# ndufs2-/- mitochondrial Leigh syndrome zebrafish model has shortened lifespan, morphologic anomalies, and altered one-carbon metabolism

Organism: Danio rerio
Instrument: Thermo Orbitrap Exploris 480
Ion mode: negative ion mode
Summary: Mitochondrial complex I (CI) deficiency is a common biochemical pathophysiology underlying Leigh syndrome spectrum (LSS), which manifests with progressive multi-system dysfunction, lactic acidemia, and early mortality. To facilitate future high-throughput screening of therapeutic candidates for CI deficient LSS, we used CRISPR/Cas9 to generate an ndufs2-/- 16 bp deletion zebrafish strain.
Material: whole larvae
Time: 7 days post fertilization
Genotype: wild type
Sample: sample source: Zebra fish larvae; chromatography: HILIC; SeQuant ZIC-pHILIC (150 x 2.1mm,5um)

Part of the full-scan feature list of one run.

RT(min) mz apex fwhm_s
8.44 473.085 1.1e5 9
8.46 229.083 1.1e6 10
8.46 274.105 6.3e5 10
8.46 344.006 3.6e5 9
8.46 263.010 3.3e5 7
8.46 175.062 3.2e5 14
8.46 294.052 3.0e5 9
8.46 205.036 2.4e5 17
8.46 266.941 1.7e5 9
8.46 351.013 1.6e5 9
8.46 192.989 1.5e5 7
8.48 313.054 4.7e5 11
8.48 129.056 3.5e5 410
8.48 216.136 3.0e5 11
8.48 355.042 1.7e5 7
8.48 187.073 1.7e5 7
8.48 219.051 1.3e5 23
8.48 991.096 1.3e5 16
8.48 255.238 1.3e5 10
8.48 153.019 1.2e5 17
8.51 247.094 5.7e5 9
8.51 260.137 1.5e5 9
8.51 208.029 1.5e5 10
8.51 208.935 1.2e5 7
8.53 261.073 1.6e6 9
8.53 159.030 1.0e6 7
8.53 145.051 9.8e5 10
8.53 238.040 7.5e5 10
8.53 628.121 3.8e5 9
8.53 218.031 3.1e5 20
8.53 127.999 2.0e5 24
8.53 436.040 1.9e5 7
8.53 252.005 1.9e5 7
8.53 99.045 1.7e5 24
8.53 273.987 1.7e5 6
8.53 194.906 1.3e5 13
8.53 316.067 1.2e5 6
8.55 183.016 5.6e5 9
8.55 217.083 5.6e5 9
8.55 1047.343 3.3e5 6
8.55 1152.378 2.0e5 10
8.55 232.131 2.0e5 10
8.55 255.237 1.9e5 26
8.55 83.014 1.7e5 21
8.55 273.073 1.6e5 7
8.55 223.029 1.5e5 52
8.55 260.089 1.5e5 13
8.58 241.060 1.8e6 10
8.58 258.039 1.1e6 7
8.58 189.041 7.2e5 11
8.58 343.995 4.6e5 20
8.58 382.101 4.0e5 10
8.58 281.046 3.6e5 7
8.58 204.052 3.4e5 9
8.58 285.271 2.4e5 6
8.58 464.098 2.2e5 10
8.58 295.967 1.9e5 7
8.58 644.990 1.4e5 6
8.58 171.042 1.3e5 6
8.58 627.099 1.3e5 7
8.58 197.971 1.3e5 9
8.60 275.126 1.2e6 9
8.60 239.078 1.2e6 4
8.60 323.079 1.0e6 10
8.60 318.988 1.0e6 9
8.60 217.990 9.5e5 9
8.60 466.015 5.8e5 7
8.60 444.033 5.4e5 9
8.60 211.040 4.7e5 9
8.60 340.998 4.6e5 9
8.60 165.041 4.5e5 16
8.60 130.051 3.9e5 4
8.60 481.989 3.8e5 7
8.60 460.007 2.7e5 6
8.60 1047.708 2.4e5 6
8.60 644.182 2.3e5 10
8.60 237.056 2.3e5 9
8.60 233.078 2.1e5 9
8.60 253.051 2.0e5 6
8.60 585.052 2.0e5 6
8.60 607.034 1.8e5 6
8.60 215.033 1.6e5 13
8.60 485.989 1.6e5 6
8.60 464.007 1.5e5 6
8.60 186.041 1.4e5 17
8.62 200.033 1.8e6 6
8.62 222.015 1.4e6 10
8.62 87.045 1.1e6 9
8.62 237.989 4.9e5 10
8.62 334.008 3.7e5 6
8.62 282.024 1.7e5 7
8.62 140.015 1.7e5 10
8.62 141.009 1.5e5 10
8.62 257.115 1.5e5 6
8.62 623.008 1.5e5 6
8.62 255.229 1.2e5 14
8.65 312.026 3.9e5 6
8.65 133.040 2.1e5 9
8.65 398.131 1.9e5 7
8.65 320.076 1.7e5 6
